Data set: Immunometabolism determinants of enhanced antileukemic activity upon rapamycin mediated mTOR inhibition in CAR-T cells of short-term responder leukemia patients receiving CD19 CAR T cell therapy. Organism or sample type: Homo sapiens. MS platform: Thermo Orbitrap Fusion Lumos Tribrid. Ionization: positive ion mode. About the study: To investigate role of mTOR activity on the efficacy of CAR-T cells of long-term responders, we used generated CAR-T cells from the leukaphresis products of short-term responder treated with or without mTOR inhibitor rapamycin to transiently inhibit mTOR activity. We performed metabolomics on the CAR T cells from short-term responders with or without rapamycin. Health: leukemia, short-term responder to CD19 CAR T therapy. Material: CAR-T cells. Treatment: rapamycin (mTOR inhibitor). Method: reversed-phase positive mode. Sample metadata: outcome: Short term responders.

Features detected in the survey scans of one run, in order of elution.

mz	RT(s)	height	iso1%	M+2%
589.283	1004	5.3e5	-	-
272.149	1004	1.5e6	-	-
423.236	1004	1.2e6	-	-
409.184	1004	1.2e6	-	-
355.211	1004	9.1e5	-	-
527.283	1004	9.0e5	-	-
403.231	1004	7.8e5	-	-
419.168	1004	7.6e5	-	-
131.070	1004	7.5e5	-	-
249.149	1004	7.4e5	-	-
373.184	1004	6.9e5	-	-
255.196	1004	6.5e5	-	-
337.126	1004	6.4e5	-	-
474.238	1004	5.9e5	-	-
589.319	1004	5.9e5	-	-
124.076	1005	1.5e6	-	-
113.060	1005	1.3e6	-	-
411.236	1005	9.9e5	-	-
399.237	1005	9.5e5	-	-
338.217	1005	9.0e5	-	-
376.197	1005	6.6e5	-	-
591.299	1005	6.6e5	-	-
316.212	1005	5.4e5	-	-
311.126	1005	4.8e5	-	-
178.287	1006	1.2e6	-	-
279.121	1006	1.0e6	-	-
443.263	1006	8.5e5	-	-
934.640	1006	8.3e5	-	-
388.202	1006	7.7e5	-	-
428.233	1006	7.7e5	-	-
615.335	1006	7.4e5	-	-
154.086	1006	7.4e5	-	-
573.324	1006	7.3e5	-	-
813.685	1006	6.7e5	-	-
313.126	1006	6.4e5	-	-
425.178	1006	5.7e5	-	-
475.194	1006	5.6e5	-	-
539.320	1006	5.4e5	-	-
441.246	1006	1.8e6	-	-
295.116	1006	1.7e6	-	-
468.441	1006	1.6e6	-	-
513.267	1006	1.5e6	-	-
557.293	1006	1.4e6	-	-
437.215	1006	1.3e6	-	-
395.168	1006	1.2e6	-	-
685.435	1006	1.0e6	-	-
469.204	1006	9.0e5	-	-
479.262	1006	8.7e5	-	-
517.423	1006	8.3e5	-	-
426.218	1006	8.1e5	-	-
806.567	1006	7.3e5	-	-
509.273	1006	7.1e5	-	-
629.315	1006	7.1e5	-	-
469.278	1006	6.4e5	-	-
225.149	1006	5.6e5	-	-
276.181	1006	5.4e5	-	-
146.977	1006	5.1e5	-	-
341.195	1007	1.6e6	-	-
339.179	1007	1.5e6	-	-
469.241	1007	1.5e6	-	-
371.167	1007	1.4e6	-	-
475.215	1007	8.6e5	-	-
679.448	1007	7.4e5	-	-
314.166	1007	7.2e5	-	-
410.224	1007	5.9e5	-	-
281.136	1007	1.6e6	-	-
485.272	1007	1.3e6	-	-
523.288	1007	8.8e5	-	-
379.210	1007	8.0e5	-	-
487.215	1007	5.8e5	-	-
479.225	1007	5.5e5	-	-
365.233	1007	5.3e5	-	-
330.161	1008	1.8e6	-	-
267.121	1008	1.7e6	-	-
413.215	1008	1.4e6	-	-
255.122	1008	1.3e6	-	-
285.131	1008	1.2e6	-	-
327.121	1008	9.9e5	-	-
370.192	1008	9.2e5	-	-
473.397	1008	9.0e5	-	-
483.294	1008	8.0e5	-	-
599.340	1008	7.7e5	-	-
337.200	1008	7.2e5	-	-
421.220	1008	7.1e5	-	-
413.157	1008	7.0e5	-	-
109.065	1008	6.5e5	-	-
339.121	1008	6.4e5	-	-
537.267	1008	6.4e5	-	-
235.169	1008	6.1e5	-	-
359.147	1008	5.9e5	-	-
383.147	1008	5.9e5	-	-
518.265	1008	5.7e5	-	-
446.275	1008	5.4e5	-	-
339.216	1008	5.1e5	-	-
168.066	1008	1.7e6	-	-
271.115	1008	1.5e6	-	-
385.220	1008	1.5e6	-	-
194.118	1008	1.5e6	-	-
283.115	1008	1.4e6	-	-
810.599	1008	1.3e6	-	-
